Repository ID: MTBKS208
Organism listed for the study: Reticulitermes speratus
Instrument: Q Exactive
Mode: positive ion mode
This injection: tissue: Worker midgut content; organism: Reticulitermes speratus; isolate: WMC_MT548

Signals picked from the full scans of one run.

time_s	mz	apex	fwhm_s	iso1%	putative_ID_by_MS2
2130	1537.5454	2.3e5	9	89
2130	867.4670	1.9e5	16	-
2130	607.3918	1.8e5	11	-
2130	1157.7886	1.7e5	11	-
2133	782.5104	1.4e7	14	45
2133	766.5362	1.0e7	16	46
2133	744.4855	8.0e5	14	45
2133	763.5269	8.0e5	11	86
2133	744.4993	5.7e5	14	55
2133	1515.5637	3.5e5	9	-
2133	1500.0974	3.3e5	9	143
2133	1507.5790	3.2e5	9	96
2133	1526.5577	2.8e5	9	239
2133	1146.2937	2.7e5	9	91
2133	1135.3044	2.4e5	11	151
2133	744.6452	2.4e5	14	-
2133	1154.2760	2.4e5	9	121
2133	552.5349	2.2e5	20	36	C35H69NO3 [M+H]+
2133	1166.2799	2.0e5	11	-
2133	1529.5608	1.9e5	9	112
2133	857.5253	1.8e5	16	68
2133	771.5140	1.7e5	9	-
2135	828.5095	7.7e5	21	51
2135	452.2029	2.4e5	2071	-	C21H30N3O8+
2135	1549.0419	1.8e5	11	-
2137	788.5169	7.9e5	21	43
2137	804.4928	7.8e5	21	48
2137	537.5358	6.2e5	11	33
2137	473.1323	5.6e5	53	-
2137	820.4653	4.0e5	19	51
2137	866.4610	2.9e5	19	-
2137	850.4901	2.4e5	21	53
2137	540.5357	2.0e5	16	-
2137	706.5393	1.8e5	18	-
2139	768.5480	1.6e6	20	53
2139	582.5462	5.2e5	16	39
2139	620.5013	2.9e5	16	49
2142	806.5111	2.2e5	11	41
2142	608.5252	2.1e5	22	54
2142	629.4550	2.1e5	19	39
2146	851.6021	5.1e5	10	48
2146	868.6286	4.4e5	10	48
2146	873.5837	2.7e5	10	48
2146	889.5569	2.3e5	12	40
2146	567.4179	2.2e5	10	38
2148	796.5826	4.7e5	15	37
2150	757.6225	5.6e6	15	48	SM 38:2;O2, C43H85N2O6P [M+H]+
2150	779.6041	6.1e5	15	40
2150	795.5783	4.5e5	15	-
2150	546.5246	3.3e5	11	41	C36H68NO2+
2150	602.4913	1.8e5	11	-
2152	732.5550	1.7e6	13	46
2152	532.4399	4.2e5	10	29
2152	754.5364	3.5e5	13	38	C40H78NO8P [M+Na]+
2152	770.5111	2.3e5	13	45
2157	770.5697	2.7e5	14	54	C43H81NO8P+
2161	746.6064	4.1e5	19	45
2163	582.5460	5.2e5	13	40
2163	620.5020	2.6e5	11	33
2163	604.5274	2.1e5	13	43
2165	684.2036	2.3e6	12	67
2165	655.4704	6.1e5	13	45
2165	639.4962	2.2e5	15	54
2167	634.5410	8.5e5	15	42
2169	546.5248	1.1e6	21	39	C36H68NO2+
2169	602.4913	3.5e5	21	42
2169	586.5171	3.1e5	21	41
2171	930.7202	2.2e5	10	59
2178	732.5546	1.5e6	13	44	PE 35:1, C40H78NO8P [M+H]+
2178	699.5805	4.9e5	17	49
2178	754.5366	2.8e5	13	56	C40H78NO8P [M+Na]+
2178	770.5110	2.2e5	13	40
2182	702.5437	4.6e5	17	44	C39H77NO7P+
2188	584.5254	6.4e5	12	37	DG 32:1, C35H66O5 [M+NH4]+
2188	796.6220	5.0e5	19	48
2188	916.7402	2.6e5	10	73
2188	589.4806	2.3e5	12	-
2188	606.4582	1.9e5	12	27
2190	758.5706	3.9e5	16	43
2190	710.5935	1.8e5	33	47
2192	762.6015	2.9e6	17	47	PC 34:0, C42H84NO8P [M+H]+
2192	604.4935	2.5e5	10	42
2192	625.4232	1.9e5	12	48
2194	784.5838	2.0e5	14	46
2194	579.4390	1.9e5	13	31
2196	728.5597	6.4e5	12	-
2196	759.6383	5.9e5	21	45	SM 38:1;O2, C43H87N2O6P [M+H]+
2202	772.6224	1.3e6	15	47	PC O-36:2, C44H86NO7P [M+H]+
2202	752.5596	9.9e5	13	46
2202	566.5510	2.9e5	15	-	Cer 36:1;O2, C36H71NO3 [M+H]+
2202	596.5615	2.4e5	13	47
2202	774.5409	2.0e5	13	53
2204	630.5097	2.1e6	10	40
2204	651.4388	1.6e6	10	42
2204	613.4805	5.1e5	10	41
2204	635.4650	3.7e5	10	37
2206	788.6176	5.2e7	12	49	PC 36:1, C44H86NO8P [M+H]+
2206	810.5990	2.8e6	12	48
2206	826.5730	2.8e6	12	50	C44H86KNO8P+
2206	584.5254	2.4e6	12	41	DG 32:1, C35H66O5 [M+NH4]+
